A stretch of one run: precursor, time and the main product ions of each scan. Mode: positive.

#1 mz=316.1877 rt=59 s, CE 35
mz: [316.1878, 280.2635, 72.9999, 72.9975, 128.9534, 298.2925, 109.0178, 71.9689, 111.0501, 113.0768, 140.1245, 54.9267, 100.0763]
y: [100, 11, 10, 9, 9, 9, 8, 8, 8, 7, 7, 7, 6]

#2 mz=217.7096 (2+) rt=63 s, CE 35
mz: [284.5310, 72.7066, 271.9870, 178.3041, 268.9594, 139.5184, 104.2550, 426.8803, 102.2874, 57.0707, 67.0070, 202.0373, 201.9093, 223.7876, 389.7732, 58.9021, 138.0689, 134.2511, 99.2979, 87.2513, 105.0094, 57.1403, 102.7592]
y: [100, 97, 97, 94, 93, 89, 88, 85, 84, 83, 83, 83, 83, 83, 82, 82, 81, 79, 78, 77, 74, 74, 71]

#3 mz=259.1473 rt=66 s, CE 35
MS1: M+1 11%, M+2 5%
mz: [219.0861, 217.1581, 231.1742, 57.0706, 189.1632, 204.0963, 94.9985, 98.9326, 195.1172]
y: [100, 68, 51, 40, 36, 30, 29, 27, 27]

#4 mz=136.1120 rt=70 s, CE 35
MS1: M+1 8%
mz: [136.1120, 121.0887]
y: [100, 2]

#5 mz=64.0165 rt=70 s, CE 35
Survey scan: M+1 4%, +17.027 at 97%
mz: [64.0189]
y: [100]

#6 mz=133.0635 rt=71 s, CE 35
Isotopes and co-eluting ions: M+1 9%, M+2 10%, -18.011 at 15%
mz: [133.0640, 130.0374, 79.0623, 85.9939, 83.0466]
y: [100, 68, 56, 52, 51]

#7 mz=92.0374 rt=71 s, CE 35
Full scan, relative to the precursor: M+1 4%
mz: [52.0189, 65.0267, 92.0373, 62.0904]
y: [100, 24, 12, 6]

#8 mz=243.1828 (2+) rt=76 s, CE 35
mz: [102.0918, 243.1832, 302.1958, 123.1171, 226.1799, 215.6721, 193.1386, 81.0705, 62.0607, 202.1074, 85.0654, 180.1744, 345.2384, 424.3061, 95.0860, 84.0813, 103.0952, 67.0550, 128.1070, 163.1479]
y: [100, 97, 33, 30, 24, 22, 17, 15, 14, 8, 7, 6, 6, 5, 5, 5, 4, 4, 4, 3]

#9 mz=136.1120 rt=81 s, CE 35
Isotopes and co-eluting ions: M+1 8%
mz: [136.1120, 121.0888]
y: [100, 2]

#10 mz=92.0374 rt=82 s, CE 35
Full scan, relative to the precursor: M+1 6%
mz: [52.0189, 65.0267, 92.0372, 66.0219, 77.0222]
y: [100, 22, 9, 9, 6]

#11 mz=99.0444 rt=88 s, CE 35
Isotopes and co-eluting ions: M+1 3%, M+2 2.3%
mz: [99.0444, 55.0186, 82.0656]
y: [100, 71, 3]

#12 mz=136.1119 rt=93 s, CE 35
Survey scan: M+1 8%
mz: [136.1120, 121.0888]
y: [100, 2]

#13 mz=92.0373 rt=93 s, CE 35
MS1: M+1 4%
mz: [52.0189, 92.0373, 65.0266, 85.9613, 69.9100, 72.9242, 56.0187]
y: [100, 14, 13, 7, 6, 6, 5]

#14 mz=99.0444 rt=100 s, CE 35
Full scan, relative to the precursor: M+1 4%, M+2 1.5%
mz: [99.0444, 55.0186, 58.0659]
y: [100, 69, 17]

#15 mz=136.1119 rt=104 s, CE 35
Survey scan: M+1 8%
mz: [136.1120, 121.0888]
y: [100, 2]

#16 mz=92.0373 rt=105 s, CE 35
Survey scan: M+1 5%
mz: [52.0190, 65.0266, 92.0374, 66.0217, 61.0393, 72.9634]
y: [100, 20, 9, 7, 5, 5]

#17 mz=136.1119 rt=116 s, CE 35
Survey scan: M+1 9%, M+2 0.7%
mz: [136.1120, 121.0887]
y: [100, 1]

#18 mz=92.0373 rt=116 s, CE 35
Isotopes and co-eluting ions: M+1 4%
mz: [52.0189, 65.0266, 92.0373, 72.9415, 72.9105]
y: [100, 19, 11, 7, 6]

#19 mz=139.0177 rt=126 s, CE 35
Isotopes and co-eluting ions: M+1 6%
mz: [56.9655, 95.0495, 121.0396, 93.0704, 121.9426, 55.0549, 122.0964, 99.0834]
y: [100, 83, 57, 47, 39, 33, 31, 29]

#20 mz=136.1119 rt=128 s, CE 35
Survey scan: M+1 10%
mz: [136.1120, 121.0888]
y: [100, 2]

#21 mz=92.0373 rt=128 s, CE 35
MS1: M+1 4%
mz: [52.0190, 65.0267, 92.0374, 66.8846, 76.0156, 58.9325, 88.8608]
y: [100, 20, 12, 8, 8, 7, 7]

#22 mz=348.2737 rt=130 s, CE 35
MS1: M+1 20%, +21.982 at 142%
mz: [113.0599, 81.0704, 109.0651, 330.1763, 93.0704, 312.1682, 67.0550, 255.0863, 149.0962, 79.0549, 331.2826, 121.0648, 120.0809, 114.0916, 119.0859, 107.0492, 95.0861, 110.0684, 80.8697, 72.0814, 137.0601, 107.0856, 271.0608, 97.0651, 247.9145, 105.0703, 96.1081, 345.0795]
y: [100, 94, 91, 90, 82, 76, 75, 69, 65, 63, 58, 54, 52, 51, 47, 45, 44, 44, 44, 44, 44, 44, 44, 43, 43, 42, 41, 41]

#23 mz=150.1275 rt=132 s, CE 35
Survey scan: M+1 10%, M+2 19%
mz: [150.1277, 135.1042]
y: [100, 2]

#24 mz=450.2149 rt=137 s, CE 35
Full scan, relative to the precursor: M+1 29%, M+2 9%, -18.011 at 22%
mz: [220.1218, 86.0969, 220.1340, 72.0814, 127.0322, 120.0808, 155.9821, 427.8050, 101.1246, 114.0287, 204.0975, 99.0443, 106.0831, 219.1467, 299.2016, 237.0360, 70.0658, 82.8923, 258.1444, 84.0516]
y: [100, 96, 90, 88, 85, 84, 52, 51, 48, 48, 48, 48, 48, 46, 45, 45, 44, 42, 42, 41]

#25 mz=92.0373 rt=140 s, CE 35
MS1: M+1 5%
mz: [52.0190, 65.0268, 92.0375, 58.0465]
y: [100, 18, 9, 5]

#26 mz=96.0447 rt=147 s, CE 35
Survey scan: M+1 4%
mz: [96.0448, 68.0501]
y: [100, 2]

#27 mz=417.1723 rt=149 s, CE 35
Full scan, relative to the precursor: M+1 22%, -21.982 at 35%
mz: [417.1721, 255.1203, 86.0968, 203.0522, 70.0658, 72.0813, 185.0414]
y: [100, 1, 1, 1, 1, 1, 1]

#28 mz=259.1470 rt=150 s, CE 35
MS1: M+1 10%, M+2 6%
mz: [217.1584, 213.1637, 81.0707, 131.0855, 231.1743, 157.1009, 107.0858, 216.0083, 86.0969, 171.1164, 175.1116, 72.9464, 233.0640, 226.8438, 119.9682, 67.0236]
y: [100, 48, 46, 44, 42, 39, 39, 38, 38, 36, 36, 34, 32, 32, 30, 29]

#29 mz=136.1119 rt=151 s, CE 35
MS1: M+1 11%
mz: [136.1119, 121.0886]
y: [100, 2]

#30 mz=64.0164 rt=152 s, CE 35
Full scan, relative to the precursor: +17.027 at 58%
mz: [64.0189, 56.7472, 61.8002]
y: [100, 52, 43]

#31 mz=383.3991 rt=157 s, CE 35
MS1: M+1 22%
mz: [193.1339, 313.1754, 145.0860, 213.1955, 73.0777, 219.0065, 233.7550, 367.2877, 367.3972, 213.1252]
y: [100, 45, 29, 27, 24, 24, 22, 22, 21, 21]

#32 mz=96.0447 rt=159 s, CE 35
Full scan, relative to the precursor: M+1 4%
mz: [96.0448, 68.0502]
y: [100, 2]

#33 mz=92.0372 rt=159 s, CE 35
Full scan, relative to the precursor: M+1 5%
mz: [52.0189, 65.0266, 92.0372, 66.0219, 70.0505, 87.0433]
y: [100, 21, 11, 9, 6, 6]

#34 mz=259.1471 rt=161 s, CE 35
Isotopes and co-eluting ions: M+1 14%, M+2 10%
mz: [217.1593, 171.1174, 231.1755, 131.0856, 213.1640, 199.1476, 133.1014, 181.9749, 189.1634, 241.1230, 254.0756, 212.9297, 134.9277, 61.9511, 226.8383, 78.0319, 102.9680, 100.8773, 113.0111]
y: [100, 50, 49, 49, 48, 44, 43, 41, 40, 40, 40, 38, 38, 38, 38, 37, 34, 34, 30]

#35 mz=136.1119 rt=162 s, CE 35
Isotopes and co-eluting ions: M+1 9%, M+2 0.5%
mz: [136.1120, 121.0887]
y: [100, 2]

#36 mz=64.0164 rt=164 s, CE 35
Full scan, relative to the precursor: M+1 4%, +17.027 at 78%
mz: [64.0189, 54.5112, 62.2225, 61.8547, 61.8224]
y: [100, 51, 49, 46, 44]

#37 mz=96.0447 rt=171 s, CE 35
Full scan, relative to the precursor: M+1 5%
mz: [96.0448, 68.0501]
y: [100, 2]

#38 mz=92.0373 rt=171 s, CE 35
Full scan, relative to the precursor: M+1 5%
mz: [52.0189, 65.0267, 92.0373, 86.8700, 83.0225]
y: [100, 24, 17, 7, 5]

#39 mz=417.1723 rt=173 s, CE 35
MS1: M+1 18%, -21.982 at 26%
mz: [417.1726, 86.0970, 378.2040, 255.1201, 180.9269, 140.0574, 350.2798, 86.9318]
y: [100, 1, 1, 1, 1, 1, 1, 1]

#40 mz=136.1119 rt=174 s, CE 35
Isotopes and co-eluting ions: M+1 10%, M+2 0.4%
mz: [136.1120, 121.0888]
y: [100, 1]

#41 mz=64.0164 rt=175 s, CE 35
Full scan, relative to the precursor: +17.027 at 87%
mz: [64.0189, 61.3334, 54.0210]
y: [100, 40, 36]

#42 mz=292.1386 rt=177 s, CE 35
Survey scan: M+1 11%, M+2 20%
mz: [234.0769, 75.9421, 143.9325, 87.0009, 148.8940, 110.0040, 72.0818, 90.9980, 133.9243]
y: [100, 46, 45, 45, 38, 37, 36, 36, 35]

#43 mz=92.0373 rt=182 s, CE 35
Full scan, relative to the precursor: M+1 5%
mz: [52.0190, 65.0267, 92.0375, 71.0148, 70.0708, 71.9250, 73.0985, 60.0551, 87.9795, 60.9724]
y: [100, 21, 9, 6, 6, 5, 5, 5, 5, 5]

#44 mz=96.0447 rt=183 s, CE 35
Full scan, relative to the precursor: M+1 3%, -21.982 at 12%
mz: [96.0448, 68.0501, 81.0578, 69.0341, 79.0548, 79.0423, 62.0147, 57.0054]
y: [100, 2, 2, 2, 1, 1, 1, 1]

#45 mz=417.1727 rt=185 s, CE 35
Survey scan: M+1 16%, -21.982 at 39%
mz: [417.1725, 255.1202, 226.8577, 86.0971, 66.9306, 379.6668, 72.9965]
y: [100, 1, 1, 1, 1, 1, 1]

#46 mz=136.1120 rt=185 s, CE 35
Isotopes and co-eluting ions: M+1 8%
mz: [136.1120, 121.0888]
y: [100, 2]

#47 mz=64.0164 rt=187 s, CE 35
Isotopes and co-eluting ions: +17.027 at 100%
mz: [64.0189, 62.1099]
y: [100, 47]

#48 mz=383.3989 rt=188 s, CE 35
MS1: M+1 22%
mz: [193.1336, 217.8971, 313.1763, 217.9104, 187.0969, 67.0551, 74.9292, 89.0528, 140.1233, 72.9080, 272.0819, 364.9561, 70.0804, 61.9120, 247.8607, 59.8986, 257.0281]
y: [100, 84, 30, 24, 20, 18, 18, 17, 17, 16, 16, 15, 15, 15, 15, 15, 14]

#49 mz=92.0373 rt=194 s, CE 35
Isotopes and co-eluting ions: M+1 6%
mz: [52.0190, 65.0266, 92.0371, 73.1036, 66.0219, 83.1089]
y: [100, 18, 9, 7, 7, 5]

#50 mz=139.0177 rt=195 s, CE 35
mz: [121.0397, 56.9655, 93.0451]
y: [100, 9, 4]

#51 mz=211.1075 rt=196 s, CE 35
mz: [90.0918, 123.0112, 72.0814, 168.0688, 58.0659, 59.0499, 141.0215, 88.0760, 70.0658]
y: [100, 75, 51, 38, 10, 8, 6, 4, 3]

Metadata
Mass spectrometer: Q Exactive
Setting: Puget Sound seawater, 8 m depth, summer
Dose: 90 nM
Material: marine particulate matter on filter
Treatment: 13C7,15N-labelled homarine
Time: 96 hours
Method: HILIC positive mode DDA
Latitude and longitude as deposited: 48.15 N, 123.01 W
Study: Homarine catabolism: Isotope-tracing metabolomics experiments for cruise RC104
